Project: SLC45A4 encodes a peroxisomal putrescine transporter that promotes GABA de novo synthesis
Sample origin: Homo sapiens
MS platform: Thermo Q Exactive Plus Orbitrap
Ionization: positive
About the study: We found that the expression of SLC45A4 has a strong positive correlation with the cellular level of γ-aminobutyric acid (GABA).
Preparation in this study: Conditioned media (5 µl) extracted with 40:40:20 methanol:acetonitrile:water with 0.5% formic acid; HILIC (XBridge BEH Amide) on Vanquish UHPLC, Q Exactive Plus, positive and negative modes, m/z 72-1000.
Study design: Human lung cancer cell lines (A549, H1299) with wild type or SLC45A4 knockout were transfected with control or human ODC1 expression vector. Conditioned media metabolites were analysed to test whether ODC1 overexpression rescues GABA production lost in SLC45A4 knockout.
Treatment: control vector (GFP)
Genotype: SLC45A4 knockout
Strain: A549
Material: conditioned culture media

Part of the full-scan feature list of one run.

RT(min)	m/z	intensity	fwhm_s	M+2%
6.62	335.181	3.9e4	14	-
6.62	114.055	5.0e4	16	-
6.63	119.086	4.4e4	15	-
6.63	174.128	4.2e4	9	-
6.64	144.102	9.3e4	47	-
6.64	420.279	4.2e4	10	-
6.64	124.097	4.0e4	23	-
6.65	310.222	4.3e4	33	-
6.66	127.123	8.0e4	41	-
6.66	595.934	3.9e4	5	-
6.66	540.330	3.9e4	12	-
6.66	438.379	3.8e4	12	-
6.66	161.165	4.5e4	42	-
6.66	138.066	4.0e4	22	-
6.68	437.291	3.7e4	3	-
6.68	121.071	5.3e4	8	-
6.69	415.278	3.7e4	11	-
6.72	184.046	7.6e4	42	-
6.72	111.017	4.6e4	59	-
6.72	207.159	4.0e4	27	-
6.72	230.248	3.9e4	22	-
6.73	416.286	3.7e4	20	-
6.75	111.067	6.8e4	70	-
6.75	351.213	4.2e4	24	-
6.76	101.071	1.5e5	37	-
6.76	231.084	1.7e5	45	-
6.76	146.092	1.2e5	12	-
6.76	163.907	4.2e4	57	-
6.77	474.291	4.6e4	26	-
6.77	226.165	4.1e4	24	-
6.77	232.023	3.9e4	9	-
6.78	123.085	3.7e4	4	-
6.79	181.133	3.9e4	6	-
6.80	124.024	4.6e4	18	-
6.80	556.909	1.6e5	12	-
6.80	167.049	1.0e5	38	-
6.80	203.934	1.0e5	62	-
6.80	595.934	8.7e4	11	-
6.80	206.078	6.9e4	37	-
6.80	550.915	6.2e4	13	-
6.80	119.086	4.9e4	3	-
6.83	145.097	4.7e4	62	-
6.83	268.176	4.5e4	8	-
6.83	636.416	4.3e4	23	-
6.83	222.113	4.1e4	25	-
6.83	213.160	3.8e4	15	-
6.84	156.088	1.7e5	39	-
6.84	182.032	1.5e5	42	-
6.84	615.941	3.8e4	9	-
6.85	225.072	9.2e4	37	-
6.85	199.039	8.0e4	35	-
6.85	244.264	4.5e4	113	-
6.85	478.860	4.5e4	6	-
6.86	256.024	4.0e4	7	-
6.86	597.913	1.2e5	12	-
6.86	157.170	8.4e4	52	-
6.86	218.034	6.3e4	23	-
6.86	176.092	6.1e4	14	-
6.86	200.034	4.3e4	20	-
6.87	166.051	8.6e4	37	-
6.87	183.062	4.2e4	35	-
6.87	206.129	3.9e4	8	-
6.87	393.265	3.8e4	3	-
6.89	100.087	9.2e4	49	-
6.89	256.014	8.8e4	24	-
6.89	98.072	6.1e4	592	-
6.89	141.983	5.9e4	43	-
6.89	179.118	4.7e4	19	-
6.89	252.189	4.3e4	10	-
6.89	202.994	1.6e5	39	-
6.89	159.970	4.8e4	38	-
6.89	208.133	3.8e4	14	-
6.89	220.118	3.8e4	11	-
6.90	274.274	6.5e4	134	-
6.90	185.021	5.4e4	38	-
6.90	182.139	5.1e4	183	-
6.90	215.223	4.0e4	3	-
6.90	198.149	3.9e4	9	-
6.90	354.264	4.4e4	10	-
6.91	535.883	1.8e5	12	-
6.91	240.028	5.7e4	31	-
6.91	99.045	3.9e4	35	-
6.91	139.988	1.6e5	41	-
6.91	176.997	1.5e5	37	-
6.91	157.974	1.2e5	41	-
6.91	198.074	4.3e4	25	-
6.92	114.066	3.7e4	11	-
6.93	181.015	4.9e4	34	-
6.93	556.885	4.7e4	13	-
6.93	168.077	4.6e4	11	-
6.94	614.939	1.7e5	12	-
6.94	576.910	1.1e5	12	-
6.94	197.090	8.1e4	43	-
6.94	202.001	6.0e4	39	-
6.94	165.076	5.2e4	14	-
6.94	539.882	4.4e4	10	-
6.94	200.201	4.0e4	5	-
6.94	139.050	1.9e5	64	-
6.94	182.102	1.0e5	13	-
6.94	567.942	6.4e4	14	-
6.94	141.066	6.1e4	56	-
6.94	245.113	5.9e4	8	-
6.95	573.911	1.3e5	14	-
6.95	158.012	6.7e4	38	-
6.95	512.895	6.9e4	14	-
6.95	121.069	6.5e4	18	-
6.97	76.076	4.7e4	46	-
6.97	164.029	1.1e5	20	-
6.97	250.995	5.0e4	29	-
6.97	191.091	4.3e4	37	-
6.98	227.991	7.1e4	10	-
6.98	385.210	6.1e4	33	-
6.98	322.186	4.0e4	46	-
6.98	222.170	3.9e4	8	-
6.98	160.097	5.3e4	39	-
6.99	141.102	4.8e4	192	-
7.00	74.061	1.3e5	25	-
7.00	126.066	3.8e4	48	-
7.00	392.264	5.2e4	29	-
7.00	574.913	4.6e4	4	-
7.00	267.195	4.0e4	14	-
7.00	302.196	3.7e4	3	-
7.00	392.288	3.7e4	13	-
7.01	213.160	4.2e4	38	-
7.01	155.076	3.9e4	32	-
7.01	172.133	3.7e4	33	-
7.01	179.118	3.8e4	38	-
7.02	149.060	1.8e5	141	-
7.02	119.086	5.3e4	13	-
7.02	128.071	4.6e4	42	-
7.02	168.063	4.4e4	6	-
7.03	89.048	3.9e4	26	-
7.03	406.280	6.0e4	31	-
7.04	125.071	1.7e5	736	-
7.04	203.092	4.1e4	30	-
7.06	178.022	5.4e4	56	-
7.06	166.098	5.0e4	371	-
7.07	415.278	4.1e4	19	-
7.09	138.030	4.4e4	23	-
7.09	206.129	4.0e4	32	-
7.09	225.196	3.8e4	64	-
7.10	198.185	3.7e4	34	-
7.12	130.061	1.1e5	43	-
7.12	195.114	7.8e4	128	-
7.12	540.330	4.1e4	6	-
7.12	269.016	1.4e5	34	-
7.12	158.067	4.1e4	24	-
7.13	232.023	5.6e4	31	-
7.15	347.094	1.5e5	7	-
7.15	180.049	5.5e4	43	-
7.15	76.040	7.8e4	12	-
7.16	369.076	6.9e4	7	-
7.16	391.058	3.9e4	5	-
7.18	220.044	4.5e4	36	-
7.18	264.060	7.4e4	32	-
7.21	113.035	4.3e4	35	-
7.27	366.109	4.2e4	7	-
7.30	249.050	1.2e5	29	-
7.30	360.150	1.2e5	9	-
7.31	163.983	5.2e4	124	-
7.31	301.056	4.4e4	25	-
7.32	226.034	4.3e4	26	-
7.33	194.147	4.6e4	115	-
7.34	249.073	3.9e4	21	-
7.38	247.034	8.3e4	30	-
7.41	192.138	3.8e4	37	-
7.41	123.085	3.9e4	39	-
7.43	104.071	1.7e5	12	-
7.43	584.357	6.1e4	3	-
7.43	330.958	5.2e4	22	-
7.43	160.097	4.3e4	21	-
7.43	230.140	4.1e4	47	-
7.43	437.291	4.1e4	21	-
7.43	235.154	4.0e4	72	-
7.44	459.304	5.0e4	24	-
7.44	327.141	4.2e4	30	-
7.45	188.035	1.2e5	12	-
7.45	273.043	6.0e4	16	-
7.45	130.003	5.0e4	3	-
7.45	99.045	3.9e4	9	-
7.46	147.133	1.5e5	2	-
7.46	415.277	4.5e4	10	-
7.47	208.133	3.9e4	24	-
7.48	147.021	1.5e5	3	-
7.48	437.290	4.1e4	2	-
7.48	392.265	4.0e4	4	-
7.48	237.133	3.8e4	16	-
7.48	246.976	3.7e4	7	-
7.48	527.143	5.9e4	10	-
7.48	276.018	4.6e4	16	-
7.48	360.223	4.1e4	12	-
7.48	226.165	4.1e4	43	-
7.48	229.068	3.9e4	3	-
7.48	174.128	3.9e4	30	-
7.49	84.064	9.1e4	518	-
7.49	157.050	5.5e4	114	-
7.49	278.131	3.9e4	22	-
7.49	290.965	1.9e5	17	-
7.49	378.092	6.4e4	14	-
7.49	219.123	3.8e4	4	-
